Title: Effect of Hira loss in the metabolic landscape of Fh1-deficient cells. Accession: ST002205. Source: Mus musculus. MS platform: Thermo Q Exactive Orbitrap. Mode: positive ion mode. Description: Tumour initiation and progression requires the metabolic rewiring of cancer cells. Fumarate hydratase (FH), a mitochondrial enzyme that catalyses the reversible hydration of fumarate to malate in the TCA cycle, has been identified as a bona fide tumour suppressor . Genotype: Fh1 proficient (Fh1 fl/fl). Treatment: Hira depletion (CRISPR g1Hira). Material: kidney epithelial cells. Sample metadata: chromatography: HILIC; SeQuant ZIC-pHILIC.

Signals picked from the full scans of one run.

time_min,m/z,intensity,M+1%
8.50,518.113,6.9e5,-
8.50,391.174,6.6e5,-
8.50,126.102,3.6e5,-
8.50,212.130,3.5e5,-
8.50,550.707,3.4e5,-
8.50,448.163,2.8e5,-
8.52,391.283,3.7e5,-
8.53,230.121,5.2e5,-
8.53,212.117,5.1e5,-
8.53,286.139,3.9e5,-
8.53,244.079,3.8e5,-
8.53,130.159,2.9e5,-
8.53,135.101,2.9e5,-
8.55,148.097,2.1e6,5
8.55,344.090,1.1e6,-
8.55,102.074,8.4e5,-
8.55,98.983,6.9e5,-
8.55,596.215,5.6e5,-
8.55,252.048,5.6e5,-
8.55,193.082,4.3e5,-
8.55,300.201,3.5e5,-
8.55,414.140,3.1e5,-
8.57,523.676,4.4e5,-
8.57,283.121,3.7e5,-
8.57,128.082,3.2e5,-
8.57,486.221,3.0e5,-
8.59,236.081,6.3e5,-
8.59,193.095,5.8e5,-
8.59,198.112,3.4e5,-
8.59,359.181,2.9e5,-
8.59,813.274,2.6e5,-
8.61,390.105,8.2e5,-
8.61,400.143,6.7e5,-
8.61,212.114,6.5e5,-
8.61,212.072,4.6e5,-
8.63,120.060,1.7e6,-
8.63,365.206,8.2e5,-
8.63,120.059,6.5e5,-
8.63,439.210,6.2e5,-
8.63,505.221,5.8e5,-
8.63,385.128,5.6e5,-
8.63,305.251,5.6e5,-
8.63,438.178,5.0e5,-
8.63,259.092,4.4e5,-
8.65,488.177,1.7e6,27
8.65,601.192,1.0e6,-
8.65,422.125,6.9e5,-
8.65,396.168,4.7e5,-
8.65,344.227,4.1e5,-
8.65,615.260,4.1e5,-
8.65,277.195,4.0e5,-
8.67,447.160,1.6e6,10
8.67,422.183,6.5e5,-
8.67,336.147,5.6e5,-
8.67,519.201,4.5e5,-
8.67,358.196,3.8e5,-
8.69,391.101,2.6e6,22
8.69,215.094,1.9e6,-
8.69,104.107,1.3e6,-
8.69,203.052,1.3e6,-
8.69,168.076,1.0e6,-
8.69,380.173,7.3e5,-
8.69,578.273,5.7e5,-
8.69,196.073,5.1e5,-
8.69,212.117,4.6e5,-
8.69,330.096,4.4e5,-
8.69,611.184,3.5e5,-
8.71,502.275,1.3e6,28
8.71,470.201,1.1e6,-
8.71,448.062,8.5e5,-
8.71,506.205,7.3e5,-
8.71,215.102,5.8e5,-
8.71,421.199,4.3e5,-
8.71,280.121,3.8e5,-
8.73,121.062,1.4e6,-
8.73,307.118,8.3e5,-
8.73,446.066,7.6e5,-
8.75,213.094,2.4e6,-
8.75,84.044,1.1e6,-
8.75,133.061,1.0e6,-
8.75,487.279,5.8e5,-
8.75,86.095,5.2e5,-
8.75,407.075,4.3e5,-
8.75,241.129,4.2e5,-
8.75,309.117,4.1e5,-
8.76,491.179,2.9e6,20
8.76,385.152,9.2e5,-
8.76,120.072,5.9e5,-
8.76,120.080,5.2e5,-
8.76,487.181,5.0e5,-
8.78,98.983,6.6e5,-
8.78,384.220,4.5e5,-
8.78,332.156,3.6e5,-
8.78,148.042,3.4e5,-
8.78,702.265,3.3e5,-
8.80,230.139,4.4e5,-
8.80,246.181,3.8e5,-
8.80,410.183,3.3e5,-
8.82,259.107,2.1e6,-
8.82,88.076,1.5e6,-
